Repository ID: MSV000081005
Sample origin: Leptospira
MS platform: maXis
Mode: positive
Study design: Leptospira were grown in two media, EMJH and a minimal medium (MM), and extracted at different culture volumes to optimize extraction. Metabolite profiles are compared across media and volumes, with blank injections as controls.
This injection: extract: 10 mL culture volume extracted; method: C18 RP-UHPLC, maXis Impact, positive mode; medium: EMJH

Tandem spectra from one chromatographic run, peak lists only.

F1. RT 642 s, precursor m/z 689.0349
abundant (50-100%)	309.2995 311.3150
less abundant (10-50%)	310.3032 312.3187

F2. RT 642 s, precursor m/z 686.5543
abundant (50-100%)	309.2993 311.3147
less abundant (10-50%)	310.3042 312.3191
low abundance (0-10%)	265.2701

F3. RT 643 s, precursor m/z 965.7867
abundant (50-100%)	309.2996 965.7879
less abundant (10-50%)	310.3026
low abundance (0-10%)	133.0953 283.2826 307.2846 311.3076 339.3481 935.1827 961.8305 962.6766 962.8371 963.1745 963.6808

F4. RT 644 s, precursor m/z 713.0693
abundant (50-100%)	309.2997 311.3152
less abundant (10-50%)	310.3042 312.3180 577.5572
low abundance (0-10%)	95.0907 133.0948 265.2705 283.2830 337.3378 573.5234 574.5312

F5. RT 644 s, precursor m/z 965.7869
abundant (50-100%)	309.2995 965.7871
less abundant (10-50%)	310.3036 963.1786
low abundance (0-10%)	133.0950 283.2813 307.2840 311.3084 339.3518 934.6774 961.8343 962.6747 962.8372 963.6746

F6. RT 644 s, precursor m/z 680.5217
abundant (50-100%)	309.2997 311.3165
less abundant (10-50%)	283.2820 310.3013 312.3221 337.3315 677.4520 678.4628 678.5083 680.5185
low abundance (0-10%)	95.0927 338.3373 339.3506 678.0155

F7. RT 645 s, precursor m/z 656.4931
abundant (50-100%)	283.2839 309.3009 311.3156 653.3736 656.4907
less abundant (10-50%)	284.2864 310.3055 312.3180 653.4626 654.3805
low abundance (0-10%)	133.0959 313.3207 337.3358 654.4716

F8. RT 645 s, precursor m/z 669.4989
abundant (50-100%)	669.4997
less abundant (10-50%)	309.2997 311.3154
low abundance (0-10%)	95.0915 123.1259 265.2724 283.2830 310.3040 312.3188 313.3219

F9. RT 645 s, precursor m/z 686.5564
abundant (50-100%)	309.2997 311.3164
less abundant (10-50%)	310.3038 312.3184
low abundance (0-10%)	683.0087 683.5086

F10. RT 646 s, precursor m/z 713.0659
abundant (50-100%)	309.3001 311.3156
less abundant (10-50%)	310.3035 312.3190 577.5553
low abundance (0-10%)	133.0942 265.2717 573.5217

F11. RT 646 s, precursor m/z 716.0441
abundant (50-100%)	309.2998 311.3154 577.5558 716.0459
less abundant (10-50%)	310.3027 312.3199 578.5602 713.5286 714.0328 714.5285
low abundance (0-10%)	109.1076 239.2528 265.2728 282.2978

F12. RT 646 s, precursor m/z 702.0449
abundant (50-100%)	309.3002 337.3331
less abundant (10-50%)	283.2828 310.3037 311.3150 312.3173 338.3340 669.5029 670.0051 699.5139 700.5134
low abundance (0-10%)	698.4996 699.4133 700.0442

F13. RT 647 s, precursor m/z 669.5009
abundant (50-100%)	669.5001
less abundant (10-50%)	309.3003 311.3154 312.3191
low abundance (0-10%)	95.0907 109.1072 265.2699 283.2798 310.3040 313.3241

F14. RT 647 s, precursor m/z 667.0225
abundant (50-100%)	309.2998 311.3148
less abundant (10-50%)	310.3037 312.3177 663.5222 664.0233
low abundance (0-10%)	109.1084 265.2721 664.5220

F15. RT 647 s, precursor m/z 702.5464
abundant (50-100%)	309.2996 337.3323
less abundant (10-50%)	310.3054 311.3127 338.3349 669.4944 670.0043 699.5129
low abundance (0-10%)	121.1088 283.2823 312.3192 670.5024 699.5864 700.5060

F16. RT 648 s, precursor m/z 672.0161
abundant (50-100%)	669.4992 670.0015
less abundant (10-50%)	670.5020 672.0160
low abundance (0-10%)	309.2991 311.3167

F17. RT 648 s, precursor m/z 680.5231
abundant (50-100%)	309.2996 311.3148 677.4517 680.5171
less abundant (10-50%)	283.2827 284.2862 310.3020 312.3195 337.3349 678.4608
low abundance (0-10%)	339.3497 613.3842 678.0091 679.0162

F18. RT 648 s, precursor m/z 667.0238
abundant (50-100%)	309.3000 311.3156
less abundant (10-50%)	310.3031 312.3203 664.0176
low abundance (0-10%)	97.1076 663.5146 664.5186

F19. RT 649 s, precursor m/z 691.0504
abundant (50-100%)	309.3004 311.3155
less abundant (10-50%)	310.3046 312.3194
low abundance (0-10%)	109.1088 133.0956 265.2710 337.3346 689.4882

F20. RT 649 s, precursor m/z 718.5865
abundant (50-100%)	715.5457 716.0471
less abundant (10-50%)	577.5579 578.5616 716.5483 717.0485
low abundance (0-10%)	309.2986 579.5621 718.5767

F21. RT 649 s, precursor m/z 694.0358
abundant (50-100%)	309.3010 311.3159 691.5138 692.0176 694.0321
less abundant (10-50%)	310.3053 312.3206 692.5188
low abundance (0-10%)	109.1090 111.1248 121.1098 337.3351

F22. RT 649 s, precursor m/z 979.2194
abundant (50-100%)	309.3003 979.2172
less abundant (10-50%)	133.0961 283.2840 307.2866 310.3046 339.3494
low abundance (0-10%)	89.0661 177.1253 265.2715 323.2811 340.3524 481.2932 976.2150

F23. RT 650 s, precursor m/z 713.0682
abundant (50-100%)	309.3001 311.3162
less abundant (10-50%)	310.3038 312.3198 577.5558

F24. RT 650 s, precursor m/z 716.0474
abundant (50-100%)	309.3007 311.3162 577.5578 716.0470
less abundant (10-50%)	310.3046 312.3192 578.5646 713.5326 714.0325
low abundance (0-10%)	95.0923 265.2696 573.5300 579.5627 714.5340

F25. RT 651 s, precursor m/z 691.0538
abundant (50-100%)	309.3010 311.3167
less abundant (10-50%)	310.3036 312.3201
low abundance (0-10%)	95.0915 133.0940 689.4955

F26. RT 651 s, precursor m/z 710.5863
abundant (50-100%)	309.3011 311.3164
less abundant (10-50%)	310.3043 312.3197
low abundance (0-10%)	707.0395 707.5423

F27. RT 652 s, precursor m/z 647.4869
abundant (50-100%)	647.4865
less abundant (10-50%)	309.3011 311.3169
low abundance (0-10%)	133.0973 264.2897 310.3033 312.3194 645.4672 645.5397

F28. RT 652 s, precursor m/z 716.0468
abundant (50-100%)	309.3011 311.3167 577.5581 716.0477
less abundant (10-50%)	310.3038 312.3203 578.5617 713.5313 714.0325
low abundance (0-10%)	239.2546 265.2711 573.5259 579.5661 714.5383

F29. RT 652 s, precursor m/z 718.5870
abundant (50-100%)	577.5586 715.5464 716.0477
less abundant (10-50%)	578.5624 716.5490 717.0515
low abundance (0-10%)	239.2555 265.2721 282.2983 309.3022 579.5652

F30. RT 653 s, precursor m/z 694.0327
abundant (50-100%)	309.3014 311.3160 694.0340
less abundant (10-50%)	310.3046 312.3209 691.5165 692.0156 692.5191
low abundance (0-10%)	95.0922 265.2715 551.5417

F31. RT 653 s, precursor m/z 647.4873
abundant (50-100%)	647.4869
less abundant (10-50%)	309.3017 311.3182
low abundance (0-10%)	95.0915 109.1100 133.0933 135.1238 262.2723 264.2907 265.2798 307.2858 310.3069 312.3213 645.4639

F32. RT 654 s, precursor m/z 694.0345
abundant (50-100%)	309.3017 311.3167 694.0332
less abundant (10-50%)	310.3056 312.3201 691.5154 692.0179 692.5206

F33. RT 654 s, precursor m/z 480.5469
abundant (50-100%)	480.5464
low abundance (0-10%)	88.0831 228.2493 256.2824 465.2732

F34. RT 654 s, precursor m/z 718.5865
abundant (50-100%)	577.5580 715.5490 716.0490
less abundant (10-50%)	578.5616 716.5508 717.0500
low abundance (0-10%)	239.2536 265.2751 282.2987 309.3004 313.2953 337.3351 579.5662

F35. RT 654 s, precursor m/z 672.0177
abundant (50-100%)	669.5018 670.0032 672.0189
less abundant (10-50%)	309.3008 311.3160 312.3247 670.5079
low abundance (0-10%)	283.2831 310.3047

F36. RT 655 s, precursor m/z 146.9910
abundant (50-100%)	62.9333 64.9318 121.9751 123.9737
less abundant (10-50%)	131.9694 133.9704
low abundance (0-10%)	103.9632

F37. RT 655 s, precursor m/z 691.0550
abundant (50-100%)	309.3014 311.3171
less abundant (10-50%)	310.3045 312.3208
low abundance (0-10%)	689.4918

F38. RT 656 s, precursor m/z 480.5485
abundant (50-100%)	480.5484
low abundance (0-10%)	88.0818 228.2469 256.2854 284.3186 465.2687

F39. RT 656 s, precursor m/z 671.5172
abundant (50-100%)	311.3165 669.5030 671.5179
less abundant (10-50%)	309.3012 310.3045 670.0055
low abundance (0-10%)	283.2829 312.3214

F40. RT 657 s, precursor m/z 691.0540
abundant (50-100%)	309.3019 311.3179
less abundant (10-50%)	310.3062 312.3213
low abundance (0-10%)	133.0962 265.2723 313.3245 689.4965

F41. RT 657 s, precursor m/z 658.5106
abundant (50-100%)	658.5096
less abundant (10-50%)	283.2871 309.3018 311.3165 655.4937
low abundance (0-10%)	284.2879 310.3034 312.3235 656.4991 656.9999

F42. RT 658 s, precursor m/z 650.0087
abundant (50-100%)	647.4883 647.9899
less abundant (10-50%)	309.3024 648.4908 650.0042
low abundance (0-10%)	311.3162

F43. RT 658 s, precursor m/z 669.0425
abundant (50-100%)	309.3018 311.3176
less abundant (10-50%)	310.3074 312.3222
low abundance (0-10%)	109.1081 283.2844 666.4880 666.9791 667.4783

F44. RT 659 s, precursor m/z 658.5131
abundant (50-100%)	658.5120
less abundant (10-50%)	283.2845 309.2998 311.3172 312.3179 655.4855 656.4970 656.9905
low abundance (0-10%)	109.1107 337.3368 393.2426 655.4133

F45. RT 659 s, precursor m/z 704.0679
abundant (50-100%)	309.3013 337.3345 701.4437 701.5291
less abundant (10-50%)	310.3075 311.3185 338.3391 339.3442 702.4462 702.5372
low abundance (0-10%)	265.2705 671.5311 700.5134 702.0420

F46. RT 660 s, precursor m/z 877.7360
abundant (50-100%)	877.7359
less abundant (10-50%)	309.3023
low abundance (0-10%)	133.0964 283.2839 307.2878 310.3056 311.3112 339.3535 873.7867 874.6256 875.1268 875.2939 875.6309 876.1395

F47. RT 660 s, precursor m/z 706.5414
abundant (50-100%)	309.3016 337.3361 706.5442
less abundant (10-50%)	310.3074 311.3149 672.0157 704.5250 705.0267
low abundance (0-10%)	307.2877 338.3362 339.3497 671.5130 703.4622 703.5407

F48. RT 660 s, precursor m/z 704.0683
abundant (50-100%)	309.3022 337.3356 701.4428 701.5318
less abundant (10-50%)	310.3085 311.3152 338.3395 671.5189 700.5204 702.4451 702.5381
low abundance (0-10%)	184.0878 672.0174 701.0424

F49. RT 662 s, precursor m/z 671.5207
abundant (50-100%)	671.5212
less abundant (10-50%)	309.3026 311.3182 669.5062
low abundance (0-10%)	95.0925 310.3078 311.2790 312.3207 313.3260 670.0065

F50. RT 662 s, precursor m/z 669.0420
abundant (50-100%)	309.3015 311.3181
less abundant (10-50%)	310.3047 312.3214
low abundance (0-10%)	135.1288 283.2857 666.4830 666.9805

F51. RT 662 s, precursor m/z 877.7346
abundant (50-100%)	877.7365
less abundant (10-50%)	309.3027 310.3054
low abundance (0-10%)	133.0954 265.2713 283.2847 311.3143 339.3540 873.7873 874.6271 875.1271 875.6319 875.9720 876.1360

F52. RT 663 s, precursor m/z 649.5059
abundant (50-100%)	647.4850 649.5040
less abundant (10-50%)	309.3018 311.3171 647.9924
low abundance (0-10%)	133.0958 247.2569 307.2776 310.3011 646.4834

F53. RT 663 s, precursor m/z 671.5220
abundant (50-100%)	671.5212
less abundant (10-50%)	309.3029 311.3188
low abundance (0-10%)	109.1085 247.2590 310.3080 312.3226 669.5038 670.0078

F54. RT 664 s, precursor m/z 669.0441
abundant (50-100%)	309.3034 311.3188
less abundant (10-50%)	310.3064 312.3237
low abundance (0-10%)	95.0926 666.4887 666.9851

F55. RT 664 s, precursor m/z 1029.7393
abundant (50-100%)	309.3025
less abundant (10-50%)	310.3066 1027.2593 1027.7565 1029.7393
low abundance (0-10%)	133.0967 177.1271 283.2844 323.2841 1026.7456

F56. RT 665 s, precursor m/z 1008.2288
abundant (50-100%)	309.3034 1008.2292
less abundant (10-50%)	310.3069
low abundance (0-10%)	89.0659 133.0960 283.2850 1004.7440 1005.2502 1005.7451 1006.2543

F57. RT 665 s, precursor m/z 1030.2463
abundant (50-100%)	309.3029 1030.2441
less abundant (10-50%)	310.3068
low abundance (0-10%)	133.0966 283.2854 1026.7554 1027.2618 1027.7554 1028.2633 1028.7395

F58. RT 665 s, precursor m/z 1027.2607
abundant (50-100%)	309.3032
less abundant (10-50%)	133.0966 310.3062
low abundance (0-10%)	89.0661 177.1249 283.2854 1023.2639 1023.7640 1024.2628 1024.7705 1027.2592

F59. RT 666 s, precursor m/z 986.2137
abundant (50-100%)	309.3035 986.2131
less abundant (10-50%)	310.3064
low abundance (0-10%)	89.0669 133.0967 283.2848 307.2886 983.2314 983.7222 984.2272

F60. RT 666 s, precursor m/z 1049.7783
abundant (50-100%)	309.3033
less abundant (10-50%)	133.0966 310.3067
low abundance (0-10%)	177.1257 1045.7815 1046.2795 1046.7880 1047.2766 1049.7760
